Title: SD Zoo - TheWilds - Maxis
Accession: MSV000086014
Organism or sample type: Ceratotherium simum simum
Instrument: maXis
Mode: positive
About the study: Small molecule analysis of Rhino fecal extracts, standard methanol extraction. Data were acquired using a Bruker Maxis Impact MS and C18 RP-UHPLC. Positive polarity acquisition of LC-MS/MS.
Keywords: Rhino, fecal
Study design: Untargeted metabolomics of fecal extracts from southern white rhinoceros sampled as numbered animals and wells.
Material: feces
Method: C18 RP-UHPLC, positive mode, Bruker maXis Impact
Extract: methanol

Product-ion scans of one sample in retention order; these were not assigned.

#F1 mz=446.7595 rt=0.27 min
m/e;Relative intensity
156.887;175
174.896;2481
176.893;319
196.880;375
212.852;9999
214.851;2519
292.813;293
310.825;126
330.775;252
348.785;101

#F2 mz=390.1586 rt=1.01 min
m/e;Relative intensity
181.032;537
187.030;414
191.057;370
203.024;651
244.108;480
255.071;427
264.085;409
277.059;392
345.159;392
354.132;704
372.150;5273
373.149;378
374.151;546
390.158;9999

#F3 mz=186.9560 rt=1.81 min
m/e;Relative intensity
84.963;514
89.038;492
106.076;276
116.007;346
116.050;2807
116.973;476
118.943;241
118.968;476
144.044;2644
158.991;241
162.055;9999

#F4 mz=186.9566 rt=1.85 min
m/e;Relative intensity
84.959;504
89.040;638
100.935;360
116.049;2372
134.059;460
144.045;5190
158.969;434
162.056;9999

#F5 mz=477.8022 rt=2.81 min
m/e;Relative intensity
72.082;496
86.061;1431
95.051;446
118.090;523
153.102;1587
154.087;9999
171.113;1313
172.097;1904
189.124;1587
239.142;1214
256.167;963
324.188;1002
341.230;451
409.239;629

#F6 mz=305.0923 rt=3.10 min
m/e;Relative intensity
123.041;481
178.086;812
188.069;496
202.090;658
203.084;576
247.108;595
259.088;603
262.106;587
265.119;828
277.093;674
285.125;733
287.086;654
289.117;749
305.094;9999

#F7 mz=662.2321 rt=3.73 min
m/e;Relative intensity
225.091;112
249.091;311
253.086;226
267.102;1803
268.105;361
277.086;161
285.113;268
295.097;9999
296.100;1931
297.103;255
313.107;1208
314.110;231

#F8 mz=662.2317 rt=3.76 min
m/e;Relative intensity
225.091;100
249.091;340
253.088;190
267.102;1780
268.105;392
277.085;179
285.113;271
295.096;9999
296.100;2030
297.103;246
313.108;1077
314.111;206

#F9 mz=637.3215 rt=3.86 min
m/e;Relative intensity
245.127;624
287.140;5214
288.141;868
303.132;1940
304.139;632
305.150;5688
306.152;936
343.165;3391
344.174;9999
345.177;2302
469.256;1787
470.263;795
512.241;1450
637.325;4287

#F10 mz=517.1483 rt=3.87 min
m/e;Relative intensity
123.044;572
157.096;534
163.042;518
213.124;659
235.129;561
261.144;463
269.079;463
273.130;490
290.102;507
334.184;485
339.039;469
387.175;561
473.154;2120
517.151;9999

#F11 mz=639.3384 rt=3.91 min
m/e;Relative intensity
288.140;967
303.132;934
305.149;889
306.153;1068
325.116;713
333.064;5522
344.174;1080
345.182;5668
346.182;1339
470.267;6928
471.268;1575
514.256;4443
515.263;1627
639.338;9999

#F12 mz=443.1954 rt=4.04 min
m/e;Relative intensity
123.043;1136
223.063;2047
237.107;689
241.074;4782
255.122;906
259.084;7197
260.092;1279
277.095;9999
278.099;1514
284.187;722
302.195;1260
315.133;1144
427.287;787
443.194;1173

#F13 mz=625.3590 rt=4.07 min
m/e;Relative intensity
301.156;310
343.166;363
344.174;1076
455.989;297
468.250;2463
469.255;871
475.993;299
477.990;531
540.007;1244
558.018;409
593.333;1723
594.339;587
622.029;9999
623.031;2488

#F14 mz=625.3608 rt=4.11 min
m/e;Relative intensity
343.167;275
344.173;726
393.972;272
455.988;244
468.250;1677
469.255;535
475.994;289
477.990;480
540.006;1239
558.016;441
593.333;1235
594.334;460
622.028;9999
623.031;2475

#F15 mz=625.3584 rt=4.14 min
m/e;Relative intensity
331.955;244
393.972;296
413.975;184
415.973;132
455.987;197
468.249;300
475.994;265
477.989;494
540.006;1254
541.006;272
558.017;439
593.331;160
622.029;9999
623.032;2499

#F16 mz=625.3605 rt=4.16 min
m/e;Relative intensity
344.172;516
393.970;301
455.987;222
468.249;1399
469.252;390
475.992;280
477.988;543
540.006;1343
541.008;220
558.016;461
593.333;1027
594.336;376
622.029;9999
623.032;2212

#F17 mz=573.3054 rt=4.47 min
m/e;Relative intensity
137.057;1202
148.074;1086
197.078;1385
239.154;1191
241.169;1181
243.185;1937
255.186;9999
256.191;1470
268.158;1108
389.248;1864
494.390;1008
555.289;2729
556.303;1385
573.308;2199

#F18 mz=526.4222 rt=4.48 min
m/e;Relative intensity
114.091;347
199.180;450
209.078;279
216.206;354
313.039;311
315.047;354
316.054;512
317.061;323
331.020;302
331.081;9999
332.086;1612
333.088;370
467.388;279
526.422;3733

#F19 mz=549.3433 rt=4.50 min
m/e;Relative intensity
140.069;421
181.082;337
255.121;438
267.128;386
299.176;4545
300.183;9999
301.185;2929
302.194;400
424.259;852
425.265;1377
426.272;737
427.281;410
547.354;870
549.344;2497

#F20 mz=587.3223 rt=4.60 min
m/e;Relative intensity
137.059;473
148.078;395
225.138;401
239.156;471
240.160;468
243.184;1855
244.190;510
255.186;9999
256.189;2106
313.118;757
389.248;1116
555.298;4790
556.299;1798
587.321;1179

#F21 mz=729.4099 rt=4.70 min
m/e;Relative intensity
137.058;908
181.088;732
209.082;609
253.142;998
287.117;2281
305.128;6816
306.131;726
309.097;609
323.140;804
385.188;615
493.176;635
499.257;9999
500.261;2430
517.272;1180

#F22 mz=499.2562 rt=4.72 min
m/e;Relative intensity
123.042;837
193.079;963
195.101;921
197.083;1012
235.128;1167
237.111;1294
267.126;921
269.107;3867
287.116;3874
305.126;9999
306.133;2040
323.136;1266
404.281;1020
499.254;1913

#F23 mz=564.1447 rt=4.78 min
m/e;Relative intensity
137.059;1383
197.077;834
257.127;629
267.118;649
311.057;574
351.107;679
446.117;759
505.132;6723
506.137;2378
507.130;544
561.344;924
561.394;525
562.148;1019
564.145;9999

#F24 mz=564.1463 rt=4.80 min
m/e;Relative intensity
205.080;449
209.081;768
251.122;636
256.191;663
295.117;444
313.083;565
335.184;499
355.027;603
371.173;515
419.154;449
505.130;3935
506.128;1217
561.333;460
564.146;9999

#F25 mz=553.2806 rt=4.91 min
m/e;Relative intensity
240.164;763
255.186;2224
267.147;691
344.208;502
358.194;415
359.239;544
372.205;723
387.228;4279
388.237;4641
389.239;1429
418.211;643
432.192;4458
433.196;1138
553.282;9999

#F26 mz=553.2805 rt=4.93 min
m/e;Relative intensity
193.084;825
241.168;897
255.187;3852
267.145;836
314.247;1048
359.236;797
387.229;4770
388.236;6640
389.243;1137
432.190;4738
433.198;959
535.258;903
550.409;1215
553.281;9999

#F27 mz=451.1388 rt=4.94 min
m/e;Relative intensity
109.063;699
123.044;882
123.083;637
137.024;646
137.060;9999
138.064;1138
139.038;936
147.044;1345
148.052;4797
161.059;1084
267.059;887
269.083;834
285.075;2136
286.080;655

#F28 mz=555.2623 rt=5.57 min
m/e;Relative intensity
123.043;1082
181.083;757
243.115;1826
388.205;951
389.215;569
418.176;1293
465.230;590
467.208;633
481.222;680
483.233;697
496.251;948
537.250;5239
538.254;1705
555.261;9999

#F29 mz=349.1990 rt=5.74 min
m/e;Relative intensity
121.102;175
133.103;152
139.011;110
149.011;110
347.222;218
349.198;9999

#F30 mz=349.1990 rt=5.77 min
m/e;Relative intensity
293.121;370
317.174;307
347.179;438
347.221;406
349.198;9999

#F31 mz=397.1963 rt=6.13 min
m/e;Relative intensity
123.042;1231
193.084;731
209.074;710
211.092;405
223.091;484
237.114;558
267.115;631
321.127;494
331.219;416
379.314;726
397.198;9999

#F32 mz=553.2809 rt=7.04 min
m/e;Relative intensity
123.041;543
181.084;614
193.084;622
211.092;362
237.108;335
251.126;374
421.217;437
474.243;346
478.233;366
481.298;536
523.262;512
525.291;571
551.267;8544
553.279;9999

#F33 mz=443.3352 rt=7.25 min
m/e;Relative intensity
109.100;333
121.065;407
123.041;432
137.059;325
177.088;588
179.067;629
181.083;1077
223.093;543
237.108;370
255.120;641
313.255;362
351.190;354
443.334;9999

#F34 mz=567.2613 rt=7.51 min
m/e;Relative intensity
282.276;343
436.266;295
495.278;817
509.212;558
510.228;768
511.241;379
523.274;2263
524.265;1711
525.244;629
539.271;1509
540.267;687
549.255;513
565.282;521
567.261;9999

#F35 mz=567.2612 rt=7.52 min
m/e;Relative intensity
235.131;520
282.285;635
495.274;870
510.226;1015
511.228;525
523.269;2529
524.245;2790
525.250;837
538.250;594
539.264;2868
540.273;771
549.249;735
565.277;1102
567.262;9999

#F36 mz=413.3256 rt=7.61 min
m/e;Relative intensity
119.086;597
123.038;833
175.031;567
209.079;2134
223.095;567
225.109;452
283.116;622
295.196;442
313.208;417
331.210;728
413.325;9999

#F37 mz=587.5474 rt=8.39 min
m/e;Relative intensity
123.042;1175
151.037;595
195.098;834
197.075;1433
209.077;1286
209.122;536
211.093;643
223.091;565
237.113;604
255.120;702
307.149;648
329.159;1526
341.151;624
587.549;9999

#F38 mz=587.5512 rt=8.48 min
m/e;Relative intensity
123.041;1000
137.057;718
139.075;621
181.084;508
193.086;539
195.100;765
197.078;846
207.097;636
209.079;929
255.126;908
267.124;559
271.121;539
329.157;734
587.548;9999

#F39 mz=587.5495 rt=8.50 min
m/e;Relative intensity
123.042;1074
137.059;743
138.067;573
165.053;461
181.084;1155
197.078;631
209.078;631
255.121;1038
267.119;671
295.142;497
329.153;1025
385.192;425
558.016;622
587.551;9999

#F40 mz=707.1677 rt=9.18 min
m/e;Relative intensity
137.058;1170
181.081;476
197.079;1284
237.111;590
255.119;479
265.107;576
267.119;497
271.116;719
311.144;508
325.161;497
329.157;594
385.184;508
403.191;830
707.168;9999

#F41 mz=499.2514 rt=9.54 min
m/e;Relative intensity
123.042;9999
137.058;3593
177.090;2178
179.066;2861
179.107;2717
181.083;5663
195.100;5444
197.076;2588
209.079;3523
223.093;3652
235.131;2120
237.113;3386
255.119;2968
295.153;4077

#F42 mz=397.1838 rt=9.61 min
m/e;Relative intensity
123.041;2773
134.097;1872
163.074;1077
181.085;1477
183.063;1027
193.086;1241
209.079;2732
211.096;986
223.095;1692
237.108;1159
251.125;866
394.348;9999
395.203;1382
395.351;5717

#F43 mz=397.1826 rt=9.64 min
m/e;Relative intensity
121.062;1699
123.043;2466
134.096;2430
181.085;1705
184.887;1911
193.080;1770
205.084;2168
207.097;1777
209.078;4179
223.096;2153
237.115;2246
267.120;3220
394.347;9999
395.350;4235

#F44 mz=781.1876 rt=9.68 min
m/e;Relative intensity
123.042;3125
137.058;2197
165.055;1211
181.081;1438
216.923;1438
218.920;1022
237.110;1124
255.120;1277
295.149;1416
369.190;1044
383.174;1131
425.214;1496
779.403;1088
781.182;9999

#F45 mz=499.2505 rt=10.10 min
m/e;Relative intensity
123.042;9999
137.058;4880
165.052;3283
181.084;8319
193.084;3159
195.101;4567
197.080;3235
209.080;3862
223.093;3144
235.130;3430
237.110;7441
255.119;4924
295.151;3325
499.244;3466

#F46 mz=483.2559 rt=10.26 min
m/e;Relative intensity
123.042;9999
137.057;3178
179.069;4165
181.084;6025
193.084;2531
195.098;4250
209.078;4494
223.094;4980
235.131;3047
237.109;6684
251.123;2558
295.151;3869
481.264;4091
483.256;3381

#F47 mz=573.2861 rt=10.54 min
m/e;Relative intensity
123.041;6396
137.056;4174
181.084;9999
183.065;3005
195.099;5859
197.079;4765
211.093;3427
237.109;4812
255.121;7035
269.135;3020
295.152;3525
311.146;3525
329.158;7006
573.290;3198

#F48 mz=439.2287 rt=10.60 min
m/e;Relative intensity
123.042;9999
137.058;2561
179.067;2824
181.084;3991
193.083;3396
195.099;2881
197.080;2778
209.077;3125
237.109;3366
251.127;2478
255.118;2605
267.120;2861
437.216;4323
439.228;2666

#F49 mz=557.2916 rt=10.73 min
m/e;Relative intensity
123.041;9999
137.058;4060
181.083;8622
193.084;3071
195.100;5825
197.079;5317
226.951;2966
237.110;4018
251.122;3174
255.117;4150
295.151;4721
311.147;3195
555.310;2871
557.289;3689

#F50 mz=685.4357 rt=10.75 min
m/e;Relative intensity
123.042;537
137.057;461
177.090;262
181.085;273
195.099;392
197.078;326
209.079;438
223.096;331
237.110;331
255.121;522
329.156;527
369.191;293
385.185;322
685.435;9999

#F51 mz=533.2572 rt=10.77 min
m/e;Relative intensity
123.042;9999
137.058;4277
158.966;2544
179.066;1961
181.083;2898
195.100;2710
197.079;2937
211.094;1590
237.109;2416
255.119;3562
271.114;2488
311.146;1656
329.152;2182
531.279;1966

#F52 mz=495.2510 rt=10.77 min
m/e;Relative intensity
123.042;9999
137.057;4094
163.074;3061
177.090;2324
181.083;6337
193.083;3725
209.079;4182
223.092;2644
235.132;2780
237.112;4545
267.117;2795
295.152;3095
367.173;2345
495.258;2959

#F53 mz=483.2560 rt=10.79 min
m/e;Relative intensity
123.042;9501
163.074;2761
181.083;9999
193.082;3852
195.100;4502
209.078;3923
223.094;5644
235.131;2863
237.111;6796
255.122;3706
295.152;5004
351.178;2768
353.193;3718
481.268;2793

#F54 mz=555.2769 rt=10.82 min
m/e;Relative intensity
123.042;9999
137.057;3364
181.083;5986
193.084;2949
195.100;5317
197.079;4021
209.078;4882
211.094;2802
237.110;5912
255.121;3894
267.120;3044
295.152;3598
311.146;3940
553.292;2741

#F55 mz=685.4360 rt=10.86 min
m/e;Relative intensity
123.041;130
137.057;76
181.085;96
197.077;54
255.120;60
329.157;70
369.189;62
381.189;50
385.182;53
685.436;9999

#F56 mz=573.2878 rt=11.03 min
m/e;Relative intensity
123.041;9999
137.057;7494
181.084;6450
195.098;5912
197.078;3540
209.077;2959
223.095;2966
237.110;6542
251.126;2868
253.104;2951
255.119;4807
295.151;3349
311.149;3425
329.159;4047

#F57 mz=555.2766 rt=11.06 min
m/e;Relative intensity
123.042;9999
137.057;4023
158.964;3715
181.083;6493
193.084;3798
195.099;3300
197.078;3552
209.078;6054
223.094;4079
237.109;7006
251.125;3764
293.137;4060
295.151;3728
311.144;3427

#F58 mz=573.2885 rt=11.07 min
m/e;Relative intensity
123.042;9999
137.058;5659
181.083;7475
193.084;3296
195.099;5078
197.078;4118
223.097;2685
237.109;6083
251.123;2519
255.120;4560
269.136;2357
295.152;3276
311.147;2961
329.157;5009

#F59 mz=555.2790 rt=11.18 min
m/e;Relative intensity
123.042;9999
179.070;3205
181.083;9569
195.099;3425
197.080;6445
209.079;3691
223.094;4292
237.110;6137
251.128;3213
253.103;3288
255.120;5561
295.154;4455
311.145;3964
553.261;3520

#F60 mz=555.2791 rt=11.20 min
m/e;Relative intensity
123.041;9999
137.058;5136
181.083;8515
193.085;3525
195.100;4494
197.077;3506
209.077;3994
223.096;4194
235.132;4487
237.110;6108
251.124;3037
255.120;2944
295.152;3471
311.145;3037

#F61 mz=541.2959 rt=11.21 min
m/e;Relative intensity
123.042;9999
137.057;6987
181.084;6601
195.099;3488
197.079;3742
209.079;2939
223.094;3122
235.132;3376
237.109;7216
255.119;3122
267.118;3056
282.281;4970
283.285;5844
539.283;3049

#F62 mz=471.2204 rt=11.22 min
m/e;Relative intensity
121.062;3191
123.043;9999
137.057;3852
177.090;3271
181.083;5458
193.082;2624
195.100;2507
197.080;5361
209.077;5517
211.095;2666
237.110;2536
255.119;3415
267.122;3845
469.241;3908

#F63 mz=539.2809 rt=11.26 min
m/e;Relative intensity
123.043;3393
137.058;1791
181.083;3686
193.083;2258
195.099;2272
209.078;2020
223.094;2697
237.110;2308
251.125;2118
282.280;9999
295.152;2602
299.307;1910
537.275;1841
539.285;2054

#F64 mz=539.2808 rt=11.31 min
m/e;Relative intensity
123.042;6713
137.058;2442
181.083;3816
193.084;4233
195.099;3994
197.079;2871
209.081;3337
223.095;3318
237.108;5009
277.139;2744
282.279;9999
293.134;2685
295.154;3796
351.180;2690

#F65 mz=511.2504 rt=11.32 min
m/e;Relative intensity
123.042;9999
137.058;6005
181.085;6161
193.083;4045
195.100;4536
197.078;3115
209.078;5864
223.096;2771
237.110;4265
251.127;2907
267.121;4882
309.166;2990
509.265;2715
511.248;2964

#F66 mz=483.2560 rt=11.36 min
m/e;Relative intensity
123.042;9999
177.088;3100
181.082;5605
183.062;2995
193.085;3205
195.098;5097
209.079;3928
221.116;3415
223.095;4533
235.130;3303
237.111;8334
255.120;2878
295.153;5820
353.196;3689

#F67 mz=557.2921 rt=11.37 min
m/e;Relative intensity
123.042;9999
137.058;6357
181.084;9193
195.098;6362
197.079;5170
235.132;3589
237.109;8378
239.126;3999
251.127;3581
255.122;4565
295.154;4721
311.145;4643
555.284;3435
557.290;4665

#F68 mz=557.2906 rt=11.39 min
m/e;Relative intensity
123.042;9999
137.057;2868
158.963;2964
181.083;6127
195.100;4870
197.078;2668
211.095;2534
235.130;2929
237.110;4445
255.121;3044
295.150;3901
311.145;2561
555.280;2361
557.294;3379

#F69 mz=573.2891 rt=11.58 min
m/e;Relative intensity
123.042;9999
137.058;4265
181.084;5454
183.063;3342
193.084;3217
195.100;3486
197.077;4550
237.111;3252
255.120;6005
311.145;2890
313.163;3427
329.157;6035
571.306;2614
573.290;2575

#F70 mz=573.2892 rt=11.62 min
m/e;Relative intensity
123.042;9999
137.057;6581
179.068;2815
181.083;8700
183.064;3447
195.099;6572
197.078;4460
237.111;7055
255.122;6059
267.121;3159
295.152;4326
313.163;3405
329.156;7787
573.291;3720

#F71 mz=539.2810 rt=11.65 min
m/e;Relative intensity
123.042;9999
181.085;5912
193.084;3930
195.099;3469
209.080;3769
223.095;3371
235.130;4331
237.110;6459
267.122;2956
282.278;3286
293.173;3308
295.151;4660
309.169;3222
537.274;3364

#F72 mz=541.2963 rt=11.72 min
m/e;Relative intensity
123.041;9999
181.083;8061
193.083;4538
195.101;4975
197.079;3654
209.079;3527
223.094;4338
235.131;4445
237.109;6323
255.119;3056
267.122;3176
295.152;5175
539.280;3474
541.295;4611

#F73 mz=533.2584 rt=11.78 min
m/e;Relative intensity
123.041;9999
137.058;4685
179.070;3449
181.084;4233
193.083;3042
195.100;2966
197.077;4450
209.078;2496
211.094;3462
237.110;1996
255.122;6689
269.133;2917
295.152;2015
329.159;2429

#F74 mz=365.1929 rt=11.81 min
m/e;Relative intensity
90.978;3051
123.042;5322
158.965;3977
165.053;2259
179.068;4348
181.085;4397
193.082;3906
237.110;9999
277.140;2096
295.117;2993
307.154;2109
363.179;3527
363.217;2317
365.191;7089

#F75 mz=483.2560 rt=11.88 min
m/e;Relative intensity
121.062;3537
123.042;9999
137.058;4616
177.089;4067
181.084;8520
193.084;4055
195.098;5727
209.078;4560
223.096;5444
235.129;3921
237.112;7070
255.120;4314
295.152;5307
483.257;5351

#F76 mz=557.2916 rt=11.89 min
m/e;Relative intensity
123.042;9999
137.057;4550
179.068;4336
181.084;9438
193.084;4672
195.100;5048
197.078;8559
209.078;4414
237.109;7153
251.125;5849
255.120;5742
295.151;5424
309.168;4199
311.149;5356

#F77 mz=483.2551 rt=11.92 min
m/e;Relative intensity
123.042;7626
137.057;4445
177.088;3474
181.084;8837
193.085;4665
197.078;4602
209.079;5268
223.094;4751
235.131;3552
237.110;9999
251.127;3779
295.154;5610
481.249;3693
483.255;5981

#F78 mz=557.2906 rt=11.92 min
m/e;Relative intensity
123.043;9999
137.057;5864
181.084;9003
195.099;7475
197.078;6679
223.095;5878
235.131;3935
237.111;7431
251.123;4106
255.121;5766
295.151;6616
311.146;4284
313.160;4716
557.295;4502

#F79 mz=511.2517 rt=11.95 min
m/e;Relative intensity
123.042;9999
137.057;2807
163.071;2837
181.086;8837
195.099;5146
197.078;3498
209.078;7543
223.093;3610
237.110;5468
249.110;2968
251.125;3327
256.263;4362
267.121;5371
295.150;3020

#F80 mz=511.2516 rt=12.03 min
m/e;Relative intensity
123.042;9999
137.058;3823
179.067;3886
181.085;4824
193.083;3344
195.099;3166
197.077;3899
209.078;3047
223.094;3571
237.112;4777
251.125;2793
255.120;3178
267.119;3318
281.138;3059

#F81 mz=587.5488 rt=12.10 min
m/e;Relative intensity
123.042;1493
137.057;607
181.083;743
195.099;422
197.080;493
209.079;475
223.094;397
253.105;516
255.119;679
267.121;613
311.148;528
313.160;404
329.157;646
587.549;9999
